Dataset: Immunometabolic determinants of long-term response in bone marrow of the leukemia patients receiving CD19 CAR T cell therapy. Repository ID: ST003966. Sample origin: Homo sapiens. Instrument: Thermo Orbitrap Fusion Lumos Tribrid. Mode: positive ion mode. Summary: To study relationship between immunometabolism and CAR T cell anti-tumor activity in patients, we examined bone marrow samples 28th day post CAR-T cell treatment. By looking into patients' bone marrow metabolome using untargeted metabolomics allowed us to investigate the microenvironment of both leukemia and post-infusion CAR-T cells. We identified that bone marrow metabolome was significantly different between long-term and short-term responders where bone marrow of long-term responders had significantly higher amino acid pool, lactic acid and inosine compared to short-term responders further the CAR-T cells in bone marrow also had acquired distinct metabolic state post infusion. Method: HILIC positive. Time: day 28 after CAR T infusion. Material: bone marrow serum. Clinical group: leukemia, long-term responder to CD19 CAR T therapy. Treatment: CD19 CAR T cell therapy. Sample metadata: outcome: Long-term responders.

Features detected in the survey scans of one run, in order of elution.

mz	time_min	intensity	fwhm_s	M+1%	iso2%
367.0658	9.02	2.5e5	6	-	-
142.9480	9.02	1.8e5	10	-	-
125.0709	9.03	5.5e5	7	-	-
202.9942	9.03	2.0e5	13	-	-
178.0087	9.04	1.1e6	4	-	-
106.0862	9.04	8.4e5	8	-	-
139.9879	9.04	5.7e5	13	-	-
260.1970	9.04	5.2e5	2	-	-
243.1089	9.04	3.4e5	4	-	-
367.0158	9.04	2.2e5	5	-	-
156.0854	9.04	1.9e5	12	-	-
333.0282	9.04	1.9e5	3	-	-
201.0870	9.05	1.1e6	2	-	-
108.0556	9.05	9.2e5	9	7	8
380.9892	9.05	8.9e5	2	-	-
202.1550	9.05	6.7e5	4	-	-
315.0801	9.05	5.8e5	2	-	-
88.0393	9.05	5.5e5	3	-	-
345.0341	9.05	3.8e5	3	-	-
398.9754	9.05	3.6e5	3	-	-
116.0342	9.05	3.4e5	3	-	-
247.1038	9.05	2.9e5	2	-	-
351.1587	9.05	2.6e5	4	-	-
269.0857	9.05	2.1e5	2	-	-
400.9723	9.05	1.9e5	3	-	-
74.0236	9.05	1.8e5	4	-	-
305.0295	9.05	1.6e5	3	-	-
171.1492	9.06	4.3e5	5	-	-
245.1134	9.07	4.1e5	2	-	-
130.0499	9.08	1.1e6	6	-	-
249.1082	9.08	8.0e5	3	-	-
170.1288	9.08	3.7e5	4	-	-
171.1128	9.08	2.5e5	3	-	-
246.1087	9.08	2.5e5	3	-	-
143.1179	9.09	1.7e6	2	8	-
210.1213	9.09	9.9e5	3	8	-
350.0156	9.09	9.4e5	2	-	-
80.1309	9.09	9.3e5	12	-	-
130.0862	9.09	8.3e5	4	-	-
479.0468	9.09	4.6e5	5	18	-
260.0531	9.09	3.2e5	2	-	-
533.1414	9.09	2.7e5	3	-	-
252.0198	9.09	2.6e5	40	-	-
501.0289	9.09	2.2e5	5	-	-
249.9857	9.09	2.1e5	7	-	-
226.1803	9.09	1.8e5	12	-	-
302.0198	9.10	1.8e6	5	9	-
367.9913	9.10	1.5e6	5	17	-
344.0142	9.10	8.5e5	5	9	-
140.1182	9.10	3.2e5	4	-	-
228.0198	9.10	2.5e5	9	-	-
375.0533	9.10	1.7e5	2	-	-
126.1364	9.11	1.4e6	7	-	-
260.1606	9.11	7.5e5	3	-	-
324.0017	9.11	5.1e5	5	13	-
389.9734	9.11	5.0e5	5	19	-
363.0360	9.11	2.9e5	5	-	-
210.9931	9.11	2.2e5	13	-	-
443.9865	9.11	1.8e5	4	-	-
258.0299	9.11	1.6e5	5	-	-
231.0977	9.12	6.9e5	2	-	-
156.1131	9.12	5.4e5	3	-	-
157.0971	9.12	3.4e5	3	-	-
388.2304	9.12	2.3e5	3	-	-
116.0706	9.13	9.2e5	5	-	-
357.2496	9.13	7.0e5	3	21	-
196.1056	9.13	5.0e5	3	-	-
349.0176	9.13	3.6e5	3	-	-
308.0911	9.13	2.9e5	2	-	-
294.1339	9.13	2.4e5	78	-	-
274.0922	9.13	2.1e5	3	-	-
266.1730	9.13	1.6e5	8	-	-
246.1813	9.14	6.9e5	3	-	-
129.1022	9.14	3.8e5	4	-	-
288.2535	9.14	2.5e5	13	-	-
227.0640	9.14	6.9e5	3	-	-
281.0802	9.14	6.2e5	2	-	-
116.1068	9.14	3.2e5	2	-	-
527.1581	9.14	3.2e5	3	-	-
522.2027	9.14	2.7e5	4	-	-
249.0459	9.14	2.1e5	2	-	-
528.1123	9.14	1.7e5	3	-	-
113.1072	9.15	3.2e5	2	-	-
506.1304	9.15	2.4e5	3	-	-
183.1105	9.15	2.2e5	5	-	-
372.1176	9.15	1.7e5	5	-	-
98.0964	9.16	2.0e6	5	6	-
191.0662	9.16	1.0e6	2	-	-
144.1020	9.16	5.9e5	5	8	-
251.0697	9.16	1.8e5	2	-	-
298.1012	9.17	2.0e6	3	10	-
305.1458	9.17	2.0e5	2	-	-
320.0830	9.18	3.5e5	3	-	-
142.0863	9.18	2.1e5	6	-	-
249.1083	9.18	1.9e5	2	-	-
235.0927	9.19	1.3e6	3	9	-
217.0820	9.19	2.9e5	3	-	-
211.1166	9.19	2.3e5	3	-	-
144.1132	9.20	4.1e5	4	-	-
339.0792	9.20	3.4e5	3	-	-
228.1959	9.20	3.1e5	15	-	-
158.0124	9.20	2.4e5	20	-	-
74.0964	9.21	5.8e5	3	-	-
246.1449	9.22	8.2e5	3	-	-
317.1820	9.22	4.8e5	3	-	-
126.1365	9.23	1.5e6	6	-	-
606.6421	9.23	1.1e6	3	48	-
603.6392	9.23	4.6e5	2	-	-
628.1223	9.23	3.6e5	3	-	-
178.2871	9.23	3.4e5	3	-	-
627.1221	9.23	3.0e5	3	-	-
630.1251	9.23	2.9e5	3	-	-
221.0769	9.23	2.3e5	3	-	-
284.0535	9.23	2.3e5	5	-	-
602.1374	9.24	1.5e6	3	-	-
605.6410	9.24	1.5e6	2	-	-
604.6398	9.24	1.3e6	2	-	-
80.1310	9.24	1.1e6	5	-	-
626.1204	9.24	3.1e5	3	-	-
178.2904	9.24	3.1e5	3	-	-
625.1207	9.24	2.4e5	3	-	-
205.0819	9.25	5.7e5	2	-	-
126.1365	9.26	1.3e6	3	-	-
262.1034	9.26	8.9e5	3	10	-
197.1009	9.26	5.2e5	2	-	-
238.0381	9.26	1.6e5	2	-	-
176.1159	9.27	8.0e5	3	-	-
158.0924	9.27	6.7e5	3	-	-
191.1390	9.27	5.6e5	5	-	-
232.1293	9.27	5.5e5	3	-	-
303.1664	9.27	4.8e5	2	-	-
248.0878	9.27	4.5e5	4	-	-
322.0770	9.27	4.1e5	3	-	-
391.1857	9.28	1.3e6	2	11	-
99.0916	9.28	1.2e6	2	-	-
148.1097	9.28	6.3e5	3	-	-
112.0756	9.28	3.5e5	5	-	-
511.1349	9.28	2.9e5	2	-	-
293.2186	9.28	2.8e5	2	-	-
225.1235	9.28	1.9e5	2	-	-
112.0869	9.28	1.9e5	5	-	-
237.0362	9.28	1.7e5	4	-	-
101.1073	9.28	1.6e5	6	-	-
489.1529	9.29	1.2e6	3	14	-
111.0553	9.29	9.9e5	5	-	-
127.0978	9.29	9.1e5	3	6	-
267.0622	9.29	5.9e5	5	-	-
290.1713	9.29	4.4e5	2	-	-
100.0757	9.29	4.0e5	7	-	-
258.1102	9.29	2.5e5	4	-	-
365.0294	9.29	2.4e5	3	-	-
146.0927	9.29	2.3e5	4	-	-
82.0651	9.29	2.2e5	5	-	-
174.0874	9.29	2.0e5	4	-	-
191.0663	9.30	1.0e6	2	-	-
85.0647	9.30	7.1e5	3	-	-
118.0862	9.30	6.6e5	8	-	-
133.0278	9.30	6.1e5	2	-	-
245.0805	9.30	6.0e5	3	-	-
587.1203	9.30	3.1e5	2	-	-
475.1372	9.31	4.6e5	2	-	-
128.0706	9.31	2.8e5	4	-	-
242.6421	9.31	2.5e5	2	-	-
277.1031	9.32	1.4e6	3	-	-
285.1194	9.32	1.0e6	5	10	-
377.1694	9.32	6.1e5	3	15	-
363.1545	9.32	4.1e5	3	-	-
497.1197	9.32	1.8e5	3	-	-
253.0467	9.32	1.7e5	6	-	-
70.0651	9.33	1.5e6	5	3	-
131.0896	9.33	1.4e6	2	-	-
97.0760	9.33	4.8e5	13	-	-
279.2027	9.33	3.7e5	5	-	-
265.1871	9.33	3.5e5	5	-	-
334.1246	9.33	2.3e5	3	-	-
80.0494	9.33	2.3e5	10	-	-
98.0600	9.33	2.0e5	7	-	-
375.2241	9.33	1.9e5	2	-	-
86.0600	9.33	1.8e5	21	-	-
117.0676	9.33	1.8e5	5	-	-
169.0947	9.34	9.9e5	8	-	-
205.1547	9.34	4.6e5	10	11	-
164.0740	9.34	3.5e5	6	-	-
134.0941	9.34	3.3e5	5	-	-
102.0549	9.34	2.8e5	9	-	-
271.1039	9.34	2.5e5	4	-	-
203.1502	9.34	2.0e5	10	-	-
335.1226	9.34	1.6e5	5	-	-
255.0470	9.35	4.4e5	5	-	-
155.0791	9.35	4.2e5	6	-	-
72.0807	9.35	3.8e5	6	-	-
104.9922	9.35	3.0e5	3	-	-
175.1261	9.35	2.6e5	6	-	-
358.1019	9.35	1.7e5	5	-	-
263.0876	9.36	5.3e5	3	-	-
106.0862	9.36	4.5e5	4	-	-
285.0697	9.36	2.2e5	2	-	-
304.1619	9.37	1.9e6	3	12	-
191.0767	9.37	3.1e5	5	-	-
133.1002	9.37	2.7e5	6	-	-
117.0739	9.38	1.9e6	6	-	-
111.0553	9.38	9.1e5	4	-	-
85.0760	9.38	3.9e5	8	-	-
122.0812	9.38	3.0e5	19	-	-
88.0757	9.38	3.0e5	17	-	-
249.0381	9.38	1.7e5	6	-	-
298.1376	9.39	6.9e5	2	-	-
178.0588	9.39	5.8e5	19	-	-
249.0719	9.39	3.6e5	2	-	-
177.0610	9.39	2.6e5	5	-	-
355.0741	9.39	1.8e5	3	-	-
326.1823	9.39	1.7e5	4	-	-
126.1365	9.39	1.3e6	6	-	-
284.1218	9.39	2.4e5	5	-	-
290.1461	9.39	2.2e5	3	-	-
156.0825	9.39	1.7e5	6	-	-
232.1405	9.40	8.0e5	3	8	-
262.1399	9.40	6.5e5	3	11	-
362.1306	9.40	3.6e5	3	-	-
342.0164	9.41	4.4e5	4	-	-
83.0604	9.42	7.9e5	17	-	-
118.0862	9.42	6.2e5	8	7	-
106.0862	9.42	5.7e5	18	-	-
163.1077	9.43	3.1e5	4	-	-
157.0738	9.43	1.7e5	14	-	-
124.0869	9.44	6.0e5	11	-	-
284.9951	9.45	1.2e6	8	7	10
111.0552	9.45	9.2e5	3	-	-
74.0964	9.45	7.7e5	55	-	-
125.1073	9.45	6.6e5	9	-	-
261.1310	9.45	2.7e5	25	-	-
320.0048	9.45	1.9e5	4	-	-
139.9879	9.46	5.6e5	8	-	-
306.9772	9.46	3.2e5	9	-	-
186.0986	9.46	3.0e5	7	-	-
194.1175	9.46	2.7e5	25	-	-
104.9923	9.47	7.6e5	8	-	-
347.1675	9.47	1.9e5	3	-	-
175.0534	9.47	1.8e5	24	-	-
392.0559	9.48	1.2e6	3	12	-
414.0376	9.48	2.5e5	3	-	-
83.0604	9.51	7.8e5	16	-	-
449.0772	9.51	6.3e5	3	13	-
118.0862	9.52	5.4e5	4	-	-
192.0744	9.52	1.7e5	20	-	-
80.1310	9.53	8.3e5	17	-	-
125.1073	9.53	6.7e5	5	11	-
309.1661	9.56	3.7e5	5	13	-
104.9923	9.58	8.3e5	6	-	-
142.9481	9.58	3.2e5	7	-	-
186.9953	9.58	3.0e5	17	-	-
118.0862	9.60	4.8e5	34	-	-
198.9512	9.60	1.8e5	19	-	-
154.9774	9.61	7.2e5	49	-	-
139.9879	9.61	7.0e5	17	-	-
325.1608	9.61	4.7e5	3	-	-
180.9785	9.61	4.2e5	14	-	-
142.9481	9.61	3.5e5	4	-	-
196.0039	9.61	3.4e5	46	-	-
262.9817	9.61	2.6e5	14	-	-
280.9544	9.61	2.6e5	14	-	-
241.0240	9.62	3.6e5	14	-	-
141.9834	9.62	2.6e5	23	-	-
125.1073	9.63	6.2e5	4	-	-
236.9983	9.63	1.7e5	14	-	-
133.0971	9.66	8.2e5	7	-	-
313.2352	9.66	5.6e5	81	-	-
357.2613	9.66	2.1e5	15	-	-
341.2663	9.66	1.6e5	14	-	-
126.1365	9.68	1.3e6	24	-	-
487.2134	9.72	2.5e5	3	21	-
196.0717	9.72	1.6e5	24	-	-
123.0403	9.78	9.3e5	2	17	-
165.0425	9.79	4.1e5	2	-	-
143.0384	9.79	3.7e5	12	-	-
326.0685	9.79	3.4e5	9	29	-
387.0292	9.79	2.6e5	8	-	-
227.0064	9.79	2.2e5	9	-	-
82.9973	9.79	2.0e5	3	-	-
226.0099	9.79	1.8e5	6	-	-
125.1073	9.80	5.3e5	8	-	-
410.0459	9.80	4.8e5	7	39	14
325.0108	9.80	3.4e5	8	-	-
470.0194	9.80	2.9e5	8	-	-
243.0198	9.80	2.0e5	8	-	-
343.0211	9.80	1.9e5	7	-	-
509.0319	9.80	1.8e5	5	-	-
322.0025	9.80	1.7e5	14	-	-
80.1310	9.81	8.7e5	5	-	-
160.0455	9.81	8.1e5	12	13	17
178.2874	9.81	2.7e5	3	-	-
468.0233	9.81	2.2e5	6	-	-
204.0536	9.81	1.8e5	10	-	-
408.0477	9.82	1.3e6	7	-	-
138.0274	9.82	1.2e6	6	4	13
282.0137	9.82	9.5e5	16	19	-
369.0340	9.82	8.6e5	10	-	-
370.0306	9.82	7.6e5	10	35	11
225.0089	9.82	6.7e5	9	-	-
367.0207	9.82	6.6e5	6	28	29
409.0491	9.82	6.2e5	8	-	-
385.0316	9.82	5.7e5	8	38	-
345.0174	9.82	5.7e5	10	-	-
244.0318	9.82	5.5e5	13	23	-
327.0067	9.82	5.3e5	10	34	48
226.0212	9.82	4.3e5	13	-	-
389.0156	9.82	4.1e5	12	38	28
467.0219	9.82	3.7e5	8	-	-
410.0107	9.82	3.7e5	12	-	-
450.0256	9.82	3.3e5	9	-	-
206.0275	9.82	3.1e5	16	-	-
303.0525	9.82	3.1e5	10	-	-
225.0722	9.82	2.6e5	10	-	-
451.0223	9.82	2.5e5	8	-	-
270.0310	9.82	2.5e5	8	-	-
143.0187	9.82	2.4e5	10	-	-
161.0296	9.82	2.2e5	11	-	-
347.0151	9.82	2.0e5	10	-	-
82.9973	9.82	1.9e5	8	-	-
141.0510	9.82	1.8e5	11	-	-
101.0079	9.82	1.7e5	8	-	-
368.0327	9.83	1.7e6	10	-	-
299.9865	9.83	1.2e6	15	16	51
325.0232	9.83	1.1e6	10	33	26
409.0095	9.83	7.3e5	12	-	-
449.0240	9.83	5.8e5	8	-	-
469.0183	9.83	5.3e5	8	-	-
348.0391	9.83	5.1e5	10	27	26
326.0571	9.83	3.7e5	8	27	-
411.0077	9.83	3.4e5	12	39	-
203.0067	9.83	3.0e5	19	-	-
471.0166	9.83	3.0e5	8	42	-
346.0186	9.83	2.2e5	10	-	-
125.0379	9.83	2.0e5	10	-	-
302.0573	9.83	2.0e5	8	-	-
265.0521	9.83	2.0e5	13	-	-
178.2902	9.83	1.9e5	9	-	-
82.0137	9.83	1.8e5	13	-	-
325.0732	9.83	1.8e5	10	-	-
184.0566	9.84	5.0e5	8	-	-
288.0415	9.84	1.9e5	9	-	-
296.9892	9.84	1.6e5	15	-	-
269.0452	9.88	7.0e5	13	-	-
222.0014	9.88	5.6e5	18	-	-
165.0563	9.88	5.0e5	7	-	-
125.0277	9.88	4.9e5	8	-	-
279.0500	9.88	4.5e5	19	-	-
300.0244	9.88	1.9e5	16	-	-
340.9626	9.88	1.9e5	18	-	-
165.0583	9.89	4.2e5	14	-	-
183.0116	9.89	2.0e5	15	-	-
267.9988	9.89	1.6e5	15	-	-
246.0293	9.89	1.6e5	13	-	-
308.0246	9.90	2.1e5	16	34	-
247.0041	9.92	9.9e5	21	17	-
266.9977	9.92	5.1e5	15	-	-
184.0567	9.92	4.1e5	8	-	-
125.1073	9.92	4.8e5	4	-	-
165.0591	9.92	3.5e5	9	-	-
285.0084	9.92	2.3e5	16	-	-
126.1364	9.93	1.2e6	5	-	-
275.0250	9.96	2.4e5	21	-	-
111.0553	9.96	2.2e5	151	-	-
297.9862	9.97	5.7e5	18	-	-
349.0008	9.97	2.8e5	14	31	33
126.1365	10.00	1.1e6	13	-	-
80.1310	10.00	8.5e5	25	-	-
338.9627	10.00	1.6e5	14	-	-
125.1073	10.03	6.2e5	8	-	-
156.0768	10.06	6.8e5	15	-	-
197.0009	10.12	1.9e6	116	6	-
126.0913	10.12	3.2e5	52	10	-
202.9942	10.12	2.3e5	108	-	-
125.1073	10.13	4.9e5	7	-	-
196.9509	10.13	4.6e5	121	-	-
173.9849	10.13	4.3e5	114	-	-
106.0862	10.13	3.4e5	4	-	-
113.9637	10.16	2.0e5	115	-	-
97.9913	10.17	6.9e5	2	-	-
111.9844	10.17	1.7e5	55	-	-
322.9902	10.18	4.7e5	12	-	-
153.9790	10.18	2.8e5	46	-	-
283.0154	10.18	2.6e5	10	-	-
313.9637	10.19	6.4e5	21	-	-
315.9641	10.19	4.3e5	26	-	-
300.0244	10.19	2.8e5	12	-	-
112.9784	10.20	5.9e5	4	-	-
74.0964	10.20	4.8e5	4	-	-
199.0391	10.20	4.2e5	21	-	-
139.0180	10.20	4.2e5	5	-	-
218.0337	10.20	3.4e5	20	-	-
218.9844	10.20	3.2e5	80	-	-
185.0214	10.20	2.8e5	20	-	-
335.9470	10.20	1.7e5	10	-	-
256.9646	10.21	1.6e6	12	7	-
282.0137	10.21	1.4e6	12	-	-
97.9913	10.21	1.2e6	18	-	-
274.9753	10.21	5.4e5	9	-	-
354.9401	10.21	3.2e5	22	12	-
414.9536	10.21	3.0e5	8	-	-
